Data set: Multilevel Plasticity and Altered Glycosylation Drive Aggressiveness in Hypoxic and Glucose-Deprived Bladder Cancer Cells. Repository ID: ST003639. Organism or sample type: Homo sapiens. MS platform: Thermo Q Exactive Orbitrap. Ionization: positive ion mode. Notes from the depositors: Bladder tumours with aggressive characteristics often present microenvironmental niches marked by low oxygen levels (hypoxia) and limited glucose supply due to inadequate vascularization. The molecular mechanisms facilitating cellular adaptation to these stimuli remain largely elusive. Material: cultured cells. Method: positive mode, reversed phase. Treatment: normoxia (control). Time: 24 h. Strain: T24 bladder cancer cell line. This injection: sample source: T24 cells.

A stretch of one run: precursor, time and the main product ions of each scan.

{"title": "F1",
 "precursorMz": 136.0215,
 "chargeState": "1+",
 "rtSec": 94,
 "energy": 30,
 "productMz": [136.0217,109.0110],
 "rel": [1000,8]}

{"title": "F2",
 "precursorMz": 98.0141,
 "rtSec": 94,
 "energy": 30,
 "productMz": [87.0046,72.9379,77.9995,74.9983,56.9657,71.9410,96.0099],
 "rel": [1000,239,191,114,102,67,51]}

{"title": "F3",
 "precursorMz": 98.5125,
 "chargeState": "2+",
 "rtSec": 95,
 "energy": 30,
 "productMz": [113.9640,87.0046,81.0706,72.9379,131.9743,77.9995,112.9671,86.5063,79.0549,56.9657,74.9984,108.9587,71.9410],
 "rel": [1000,862,320,214,201,173,119,94,91,86,84,61,56]}

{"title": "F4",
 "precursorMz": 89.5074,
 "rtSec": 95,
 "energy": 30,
 "productMz": [72.0452,73.0485,72.9379,56.9657,87.0048],
 "rel": [1000,49,45,43,41]}

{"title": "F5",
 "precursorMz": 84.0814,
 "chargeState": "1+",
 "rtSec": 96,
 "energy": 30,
 "productMz": [71.9526,56.9657,72.0287,84.0812,55.9684],
 "rel": [1000,707,668,124,101]}

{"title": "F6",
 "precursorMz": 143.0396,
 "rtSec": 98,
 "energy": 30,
 "productMz": [120.0238,84.9603,60.9873,102.0134,78.9977,97.0082],
 "rel": [1000,498,430,371,199,80]}

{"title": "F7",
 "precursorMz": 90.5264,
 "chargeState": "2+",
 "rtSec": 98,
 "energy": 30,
 "productMz": [56.9657,67.5107,79.0185,76.5158,73.0485,72.9380,72.0815,58.5055],
 "rel": [1000,146,90,87,84,80,75,65]}

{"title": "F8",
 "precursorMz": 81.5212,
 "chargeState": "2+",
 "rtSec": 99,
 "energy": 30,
 "productMz": [65.9944,79.0548,56.9657,63.0074,71.0299,53.0394,67.5107,59.5221,118.8639,145.3945,58.5056,126.6104,137.1140,50.1256],
 "rel": [1000,934,603,371,291,77,74,68,60,55,55,51,46,42]}

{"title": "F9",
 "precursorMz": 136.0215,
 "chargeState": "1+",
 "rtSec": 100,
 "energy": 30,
 "productMz": [136.0216,109.0111],
 "rel": [1000,17]}

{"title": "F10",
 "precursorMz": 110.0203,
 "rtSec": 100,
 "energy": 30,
 "productMz": [87.0046,77.9994,72.9379,96.0097],
 "rel": [1000,218,52,42]}

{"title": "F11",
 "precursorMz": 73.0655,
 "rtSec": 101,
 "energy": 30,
 "productMz": [73.0656,55.0551,55.0188,53.0031,68.4537],
 "rel": [1000,114,27,25,22]}

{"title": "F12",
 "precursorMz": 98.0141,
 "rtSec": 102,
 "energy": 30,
 "productMz": [87.0047,77.9994,72.9379,56.9657,74.9983,71.9411,96.0099],
 "rel": [1000,239,230,106,100,63,41]}

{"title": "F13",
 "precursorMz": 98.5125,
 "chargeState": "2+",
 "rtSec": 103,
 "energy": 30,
 "productMz": [113.9641,87.0047,81.0706,77.9995,131.9745,72.9379,112.9671,56.9657,86.5063,74.9983,79.0550,108.9587,87.5062,71.9411],
 "rel": [1000,922,234,213,202,192,138,102,100,78,76,65,57,41]}

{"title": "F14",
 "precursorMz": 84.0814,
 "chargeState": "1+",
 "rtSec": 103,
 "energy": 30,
 "productMz": [72.0286,71.9526,56.9656,84.0815,55.0549],
 "rel": [1000,740,582,210,138]}

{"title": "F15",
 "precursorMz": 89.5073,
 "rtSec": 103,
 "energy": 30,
 "productMz": [72.0452,56.9657,87.0046,72.9380],
 "rel": [1000,59,55,49]}

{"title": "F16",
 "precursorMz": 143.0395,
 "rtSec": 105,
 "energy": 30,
 "productMz": [120.0239,84.9604,60.9873,102.0135,78.9977,97.0080],
 "rel": [1000,427,400,381,165,64]}

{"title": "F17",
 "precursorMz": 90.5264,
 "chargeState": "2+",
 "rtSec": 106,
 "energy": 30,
 "productMz": [56.9656,67.5107,79.0186,58.5055,76.5159,73.0485,72.0816,88.0239],
 "rel": [1000,166,104,85,66,60,55,47]}

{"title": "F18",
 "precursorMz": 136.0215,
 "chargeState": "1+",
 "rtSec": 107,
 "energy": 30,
 "productMz": [136.0217,109.0110],
 "rel": [1000,17]}

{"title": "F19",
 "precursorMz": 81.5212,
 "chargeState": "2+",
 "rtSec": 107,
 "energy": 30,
 "productMz": [65.9944,79.0550,56.9657,71.0297,63.0072,53.0394,62.0245,84.7718,59.5218],
 "rel": [1000,882,751,403,339,98,74,49,45]}

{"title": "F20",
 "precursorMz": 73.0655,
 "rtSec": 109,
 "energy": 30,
 "productMz": [73.0656,55.0551,53.0031,57.2829,69.2516,63.9641,59.9011,50.9085],
 "rel": [1000,137,36,21,21,20,18,18]}

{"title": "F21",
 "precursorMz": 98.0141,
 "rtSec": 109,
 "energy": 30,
 "productMz": [87.0047,77.9995,72.9379,56.9657,74.9983,71.9410],
 "rel": [1000,234,227,120,85,73]}

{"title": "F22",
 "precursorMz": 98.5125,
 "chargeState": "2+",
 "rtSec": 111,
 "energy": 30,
 "productMz": [113.9640,87.0047,72.9379,81.0705,77.9995,131.9744,112.9671,56.9656,74.9984,86.5063,79.0550,108.9587,71.9410],
 "rel": [1000,837,246,211,192,188,131,119,79,75,72,67,44]}

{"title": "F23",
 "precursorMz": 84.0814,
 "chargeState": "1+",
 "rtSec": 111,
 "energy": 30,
 "productMz": [72.0288,71.9526,56.9657,51.9192],
 "rel": [1000,747,357,164]}

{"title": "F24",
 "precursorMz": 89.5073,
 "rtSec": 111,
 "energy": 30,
 "productMz": [72.0452,72.9379,56.9656,73.0485,87.0046],
 "rel": [1000,55,48,47,43]}

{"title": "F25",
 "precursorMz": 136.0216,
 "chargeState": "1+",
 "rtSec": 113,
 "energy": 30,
 "productMz": [136.0216,109.0111],
 "rel": [1000,24]}

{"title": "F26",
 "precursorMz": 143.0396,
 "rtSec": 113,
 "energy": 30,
 "productMz": [120.0238,60.9873,102.0135,84.9603,78.9977,97.0080],
 "rel": [1000,463,433,372,189,63]}

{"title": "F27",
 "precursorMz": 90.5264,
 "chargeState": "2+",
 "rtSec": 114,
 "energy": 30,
 "productMz": [56.9657,67.5107,79.0185,58.5054,76.5160,72.0817,73.0486],
 "rel": [1000,140,82,74,51,49,44]}

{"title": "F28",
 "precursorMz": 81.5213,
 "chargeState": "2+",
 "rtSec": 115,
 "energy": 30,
 "productMz": [65.9944,79.0550,56.9657,63.0074,71.0300,53.0394,67.5107,140.9758,100.9043,148.2768,116.3500,70.2467,97.7528,94.5415],
 "rel": [1000,672,670,356,288,175,119,55,55,52,51,47,45,43]}

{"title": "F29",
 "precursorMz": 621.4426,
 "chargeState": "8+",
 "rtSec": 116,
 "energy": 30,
 "productMz": [655.9418,655.7468,661.5468,619.1934,619.0674,619.3179,695.0670,618.9410,661.3492,656.1371,695.2109,778.3763,585.2507,694.9255],
 "rel": [1000,956,896,704,665,521,470,386,368,365,357,355,344,342]}

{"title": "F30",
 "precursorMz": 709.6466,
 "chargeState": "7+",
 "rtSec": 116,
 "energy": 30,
 "productMz": [810.5788,810.4137,810.7454,707.2178,707.3594,661.3462,707.6442,661.5405,655.7476,707.5018,830.8994,810.9136,811.0812,656.1458],
 "rel": [1000,781,647,646,602,564,549,531,498,482,406,373,369,366]}

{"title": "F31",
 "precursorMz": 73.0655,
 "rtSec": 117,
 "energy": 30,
 "productMz": [73.0656,55.0550,50.7361,59.7151,65.2034,70.0097,69.2260,60.5303,60.1379],
 "rel": [1000,114,22,22,19,19,18,18,16]}

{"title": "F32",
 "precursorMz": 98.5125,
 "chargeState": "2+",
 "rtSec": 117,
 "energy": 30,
 "productMz": [113.9640,87.0047,131.9744,77.9994,72.9379,81.0706,112.9670,56.9656,86.5063,108.9585,79.0549,87.5062,74.9984,71.9410],
 "rel": [1000,833,205,204,178,174,128,113,97,62,57,52,51,48]}

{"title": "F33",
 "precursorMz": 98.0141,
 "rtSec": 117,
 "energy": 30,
 "productMz": [87.0047,72.9379,77.9994,56.9657,74.9983,71.9410,96.0100,86.0074],
 "rel": [1000,277,232,143,94,66,46,43]}

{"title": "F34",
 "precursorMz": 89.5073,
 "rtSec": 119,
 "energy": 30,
 "productMz": [72.0452,56.9657,73.0484,87.0047,72.9379],
 "rel": [1000,55,51,46,42]}

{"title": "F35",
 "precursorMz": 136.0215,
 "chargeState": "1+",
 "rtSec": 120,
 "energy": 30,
 "productMz": [136.0217,109.0109],
 "rel": [1000,8]}

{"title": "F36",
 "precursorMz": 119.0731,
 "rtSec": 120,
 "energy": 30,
 "productMz": [91.0549,60.9873,78.9978,97.0082,102.0135,119.0732],
 "rel": [1000,800,601,452,380,76]}

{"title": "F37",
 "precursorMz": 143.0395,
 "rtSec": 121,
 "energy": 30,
 "productMz": [120.0239,60.9873,102.0135,84.9603,78.9977,97.0082],
 "rel": [1000,468,442,341,202,68]}

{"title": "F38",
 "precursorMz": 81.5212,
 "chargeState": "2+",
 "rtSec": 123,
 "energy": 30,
 "productMz": [65.9944,79.0549,56.9657,63.0073,71.0300,53.0395,64.0149,53.0032,76.3458,67.5107,60.9589,59.5220,76.5163],
 "rel": [1000,558,484,316,203,187,75,60,49,49,45,44,43]}

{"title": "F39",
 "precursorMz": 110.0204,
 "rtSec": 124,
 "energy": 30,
 "productMz": [87.0047,77.9994,72.9379],
 "rel": [1000,213,55]}

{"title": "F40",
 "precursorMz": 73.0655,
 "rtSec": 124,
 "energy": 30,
 "productMz": [73.0656,55.0550,53.0032,67.2810],
 "rel": [1000,103,25,24]}

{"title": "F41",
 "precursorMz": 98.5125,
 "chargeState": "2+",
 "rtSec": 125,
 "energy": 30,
 "productMz": [113.9640,87.0046,72.9379,77.9994,131.9744,81.0705,56.9656,112.9671,86.5063,108.9589,74.9984,79.0548,87.5060],
 "rel": [1000,809,202,184,168,166,110,106,84,69,58,56,46]}

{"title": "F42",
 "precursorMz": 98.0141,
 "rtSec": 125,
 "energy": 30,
 "productMz": [87.0046,72.9378,77.9995,56.9656,74.9983,71.9410,86.0075],
 "rel": [1000,229,202,129,75,62,44]}

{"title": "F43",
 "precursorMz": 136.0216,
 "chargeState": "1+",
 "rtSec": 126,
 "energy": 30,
 "productMz": [136.0217,109.0110],
 "rel": [1000,20]}

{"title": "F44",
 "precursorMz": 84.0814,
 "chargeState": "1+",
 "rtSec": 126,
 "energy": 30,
 "productMz": [72.0287,71.9526,56.9656,66.9861,55.0551,75.0218],
 "rel": [1000,380,287,202,191,171]}

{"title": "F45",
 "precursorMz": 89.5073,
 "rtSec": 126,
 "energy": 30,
 "productMz": [72.0452,56.9657,87.0046,72.9378,72.0815,73.0485],
 "rel": [1000,64,54,47,43,42]}

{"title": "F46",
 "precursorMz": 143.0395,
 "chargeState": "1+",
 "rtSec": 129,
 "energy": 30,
 "productMz": [120.0239,60.9873,102.0135,84.9604,78.9977,97.0082],
 "rel": [1000,439,430,305,163,60]}

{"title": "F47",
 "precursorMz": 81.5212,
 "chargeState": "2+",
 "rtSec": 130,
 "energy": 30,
 "productMz": [65.9943,56.9656,79.0549,63.0073,71.0299,67.5107,111.3734,53.0395,92.6177,98.3951,73.2002,73.4539,55.4170,53.1704],
 "rel": [1000,957,811,284,253,82,67,64,64,58,57,54,49,47]}

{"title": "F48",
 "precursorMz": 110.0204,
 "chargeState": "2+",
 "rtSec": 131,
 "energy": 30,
 "productMz": [87.0047,113.9640,77.9995,131.9744,86.5062,112.9672,87.5062,72.9378],
 "rel": [1000,746,222,178,98,97,55,55]}

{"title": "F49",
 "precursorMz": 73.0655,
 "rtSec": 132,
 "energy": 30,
 "productMz": [73.0656,55.0551,53.0029,63.9539,63.1230],
 "rel": [1000,149,28,27,22]}

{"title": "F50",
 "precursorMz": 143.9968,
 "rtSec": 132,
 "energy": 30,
 "productMz": [84.9604,120.0239,60.9873,102.0136,78.9977],
 "rel": [1000,431,221,152,84]}

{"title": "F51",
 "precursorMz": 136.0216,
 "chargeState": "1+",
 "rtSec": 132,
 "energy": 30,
 "productMz": [136.0217,109.0112],
 "rel": [1000,17]}

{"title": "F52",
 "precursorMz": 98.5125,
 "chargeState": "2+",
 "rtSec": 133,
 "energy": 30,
 "productMz": [113.9641,87.0047,81.0706,77.9995,72.9380,131.9744,112.9672,56.9657,86.5063,108.9586,79.0549,87.5063,74.9983,71.9410],
 "rel": [1000,860,210,193,184,179,120,115,73,58,57,48,46,44]}

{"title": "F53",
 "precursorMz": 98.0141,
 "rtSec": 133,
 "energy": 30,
 "productMz": [87.0047,77.9995,72.9379,56.9657,74.9983,71.9409,86.0072],
 "rel": [1000,268,258,155,113,64,58]}

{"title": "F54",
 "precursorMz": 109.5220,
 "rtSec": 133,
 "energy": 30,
 "productMz": [87.0047,77.9995,72.9378,86.0072],
 "rel": [1000,223,52,44]}

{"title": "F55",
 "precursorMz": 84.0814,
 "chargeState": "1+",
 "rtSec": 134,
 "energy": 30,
 "productMz": [72.0286,71.9526,56.9657,64.9012],
 "rel": [1000,877,599,337]}

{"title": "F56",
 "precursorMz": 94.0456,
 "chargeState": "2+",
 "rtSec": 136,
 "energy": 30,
 "productMz": [71.0299,62.0246,71.5303,80.0350,59.5219,82.0145,72.0286,100.0248],
 "rel": [1000,143,119,91,78,56,51,43]}

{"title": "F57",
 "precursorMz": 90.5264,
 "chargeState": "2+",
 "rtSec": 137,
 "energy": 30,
 "productMz": [56.9656,79.0186,67.5107,73.0485,58.5054,72.0816,76.5159,70.0134],
 "rel": [1000,142,137,83,74,71,67,52]}

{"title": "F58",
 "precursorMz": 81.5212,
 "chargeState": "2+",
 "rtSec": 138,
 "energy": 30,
 "productMz": [65.9944,56.9656,79.0549,71.0299,63.0072,53.0394,64.0150,53.0031,75.1965,129.1478,133.5773,123.5215],
 "rel": [1000,629,609,203,200,66,56,44,42,42,41,41]}

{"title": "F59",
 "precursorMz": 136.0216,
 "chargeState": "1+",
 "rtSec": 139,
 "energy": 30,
 "productMz": [136.0216,109.0111],
 "rel": [1000,7]}

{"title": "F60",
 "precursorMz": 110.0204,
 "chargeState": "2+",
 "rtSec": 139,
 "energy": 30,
 "productMz": [87.0046,113.9640,77.9994,131.9743,86.5062,112.9671,72.9378,87.5061],
 "rel": [1000,748,223,169,97,85,55,52]}

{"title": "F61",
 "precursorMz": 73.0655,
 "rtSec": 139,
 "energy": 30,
 "productMz": [73.0655,55.0550,53.0030,68.6248,70.5640,55.0187],
 "rel": [1000,57,42,24,23,22]}

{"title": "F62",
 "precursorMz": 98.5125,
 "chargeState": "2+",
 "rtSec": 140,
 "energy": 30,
 "productMz": [113.9640,87.0047,72.9378,77.9995,131.9744,81.0706,56.9656,112.9671,86.5062,87.5065,108.9586,74.9983,79.0549],
 "rel": [1000,828,216,202,187,164,126,123,94,58,54,52,50]}

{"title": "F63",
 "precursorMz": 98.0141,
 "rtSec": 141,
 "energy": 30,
 "productMz": [87.0046,72.9379,77.9994,56.9656,74.9983,71.9409],
 "rel": [1000,240,214,154,68,60]}

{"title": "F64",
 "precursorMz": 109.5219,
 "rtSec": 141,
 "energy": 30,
 "productMz": [87.0046,77.9994,72.9378,86.0071],
 "rel": [1000,224,57,40]}

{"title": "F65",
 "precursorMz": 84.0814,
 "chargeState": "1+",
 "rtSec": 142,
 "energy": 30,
 "productMz": [71.9527,72.0286,56.9656,68.9664,81.0340,68.0122],
 "rel": [1000,557,307,240,206,191]}

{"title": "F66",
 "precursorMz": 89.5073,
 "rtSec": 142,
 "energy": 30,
 "productMz": [72.0451,87.0046,56.9656,72.9379,73.0485],
 "rel": [1000,61,54,54,41]}

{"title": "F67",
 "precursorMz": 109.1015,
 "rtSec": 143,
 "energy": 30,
 "productMz": [87.0046,77.9995,86.0071,74.9983,72.9379],
 "rel": [1000,212,75,52,43]}

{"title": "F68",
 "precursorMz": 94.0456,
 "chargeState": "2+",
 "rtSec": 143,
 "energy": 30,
 "productMz": [71.0299,71.5303,62.0247,80.0351,59.5220,82.0146,100.0246,72.0286],
 "rel": [1000,167,143,121,79,56,45,44]}

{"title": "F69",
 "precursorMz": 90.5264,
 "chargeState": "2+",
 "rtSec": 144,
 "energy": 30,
 "productMz": [56.9656,67.5107,79.0186,58.5054,73.0486,76.5159,72.0816],
 "rel": [1000,135,109,86,79,70,40]}

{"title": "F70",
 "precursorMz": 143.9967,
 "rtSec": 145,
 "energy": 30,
 "productMz": [84.9604,120.0238,60.9873,102.0134,78.9978,121.0273,97.0081,103.9561],
 "rel": [1000,399,219,173,93,52,51,48]}

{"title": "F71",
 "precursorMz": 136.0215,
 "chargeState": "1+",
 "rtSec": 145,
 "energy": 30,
 "productMz": [136.0216,109.0111],
 "rel": [1000,18]}

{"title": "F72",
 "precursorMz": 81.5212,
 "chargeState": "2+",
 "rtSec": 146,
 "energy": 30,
 "productMz": [65.9944,56.9656,79.0550,63.0072,71.0299,95.4241,154.3389,114.2975,53.0392,125.7430,127.7307,90.6278,91.9812],
 "rel": [1000,783,585,280,124,57,56,52,52,48,48,48,48]}

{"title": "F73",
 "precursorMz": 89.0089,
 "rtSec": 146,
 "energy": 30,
 "productMz": [72.0451],
 "rel": [1000]}

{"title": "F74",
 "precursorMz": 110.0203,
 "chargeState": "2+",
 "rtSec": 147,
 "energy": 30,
 "productMz": [87.0047,113.9640,77.9995,131.9744,86.5062,112.9671,72.9379,87.5064,96.0098],
 "rel": [1000,756,246,179,119,97,61,59,41]}

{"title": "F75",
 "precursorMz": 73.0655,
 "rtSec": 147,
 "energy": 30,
 "productMz": [73.0656,55.0551,53.0030,71.0298,59.1889,59.4829,66.5139,52.6366],
 "rel": [1000,116,53,30,29,27,25,22]}

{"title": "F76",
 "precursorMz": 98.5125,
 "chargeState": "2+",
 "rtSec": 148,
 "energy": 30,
 "productMz": [113.9640,87.0046,72.9379,77.9995,81.0706,131.9744,56.9656,112.9672,86.5061,74.9983,108.9585,79.0550,71.9409],
 "rel": [1000,882,231,207,174,172,161,120,84,83,66,57,42]}

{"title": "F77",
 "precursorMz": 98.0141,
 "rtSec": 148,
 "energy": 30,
 "productMz": [87.0046,77.9994,72.9379,56.9656,74.9984,71.9410],
 "rel": [1000,244,211,171,91,56]}

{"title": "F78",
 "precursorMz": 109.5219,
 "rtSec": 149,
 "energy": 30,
 "productMz": [87.0046,77.9994,72.9378],
 "rel": [1000,255,51]}

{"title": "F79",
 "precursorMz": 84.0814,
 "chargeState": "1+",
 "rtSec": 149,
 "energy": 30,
 "productMz": [71.9526,72.0285,55.0551,56.9656,70.9928],
 "rel": [1000,551,347,331,232]}

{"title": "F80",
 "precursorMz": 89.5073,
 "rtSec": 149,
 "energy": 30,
 "productMz": [72.0451,56.9656,72.9379],
 "rel": [1000,51,49]}

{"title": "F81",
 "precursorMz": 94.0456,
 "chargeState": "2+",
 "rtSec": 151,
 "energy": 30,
 "productMz": [71.0299,71.5304,62.0246,80.0351,59.5220,72.0285,82.0144,100.0250],
 "rel": [1000,129,118,97,70,56,51,44]}

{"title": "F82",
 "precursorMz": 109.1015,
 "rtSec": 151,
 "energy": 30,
 "productMz": [87.0046,77.9994,86.0071,74.9983,72.9379],
 "rel": [1000,221,89,54,42]}

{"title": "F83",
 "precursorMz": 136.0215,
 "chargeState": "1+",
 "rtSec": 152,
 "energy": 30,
 "productMz": [136.0217,109.0110],
 "rel": [1000,25]}

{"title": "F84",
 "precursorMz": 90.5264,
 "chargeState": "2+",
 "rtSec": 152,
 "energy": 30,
 "productMz": [56.9657,67.5107,79.0185,58.5054,73.0485,72.0816,76.5159],
 "rel": [1000,121,107,99,89,65,65]}

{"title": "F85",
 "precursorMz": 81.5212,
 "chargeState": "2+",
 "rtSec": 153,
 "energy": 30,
 "productMz": [56.9657,79.0550,65.9943,63.0074,71.0299,53.0396,67.5107,116.6336,114.4644,160.3553,62.0750,72.4439,58.5057,55.6454],
 "rel": [1000,908,824,234,125,79,78,65,63,60,53,51,49,49]}

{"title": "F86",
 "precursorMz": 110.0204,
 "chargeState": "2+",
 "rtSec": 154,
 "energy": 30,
 "productMz": [87.0047,113.9640,77.9995,131.9743,86.5062,112.9671,72.9379,87.5062],
 "rel": [1000,780,262,165,116,85,62,48]}

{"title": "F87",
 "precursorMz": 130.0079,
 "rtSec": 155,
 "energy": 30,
 "productMz": [87.0047,113.9641,77.9994,97.0081,78.9978,112.9671,88.0765,89.9406,71.9410,72.9379,70.9426,88.9532,120.0239,71.9301],
 "rel": [1000,578,273,162,157,152,125,122,99,93,88,77,65,63]}

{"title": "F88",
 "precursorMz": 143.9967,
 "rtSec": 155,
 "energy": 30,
 "productMz": [84.9603,120.0238,60.9873,102.0135,78.9977,103.9560,97.0081,122.0194,121.0274,121.9665],
 "rel": [1000,519,272,181,105,55,52,50,48,41]}

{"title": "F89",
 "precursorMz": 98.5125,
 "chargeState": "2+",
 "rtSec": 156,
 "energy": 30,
 "productMz": [113.9641,87.0047,72.9379,77.9995,81.0706,131.9745,56.9657,112.9673,86.5063,108.9587,79.0551,71.9410],
 "rel": [1000,765,200,183,166,162,144,118,117,71,50,46]}

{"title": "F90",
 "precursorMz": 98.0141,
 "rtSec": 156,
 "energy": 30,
 "productMz": [87.0047,77.9995,72.9379,56.9657,74.9984,71.9410,96.0100,86.0072],
 "rel": [1000,226,216,183,94,53,50,42]}

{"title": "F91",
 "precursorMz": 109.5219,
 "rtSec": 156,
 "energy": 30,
 "productMz": [87.0047,77.9995,72.9378,74.9983],
 "rel": [1000,263,64,41]}
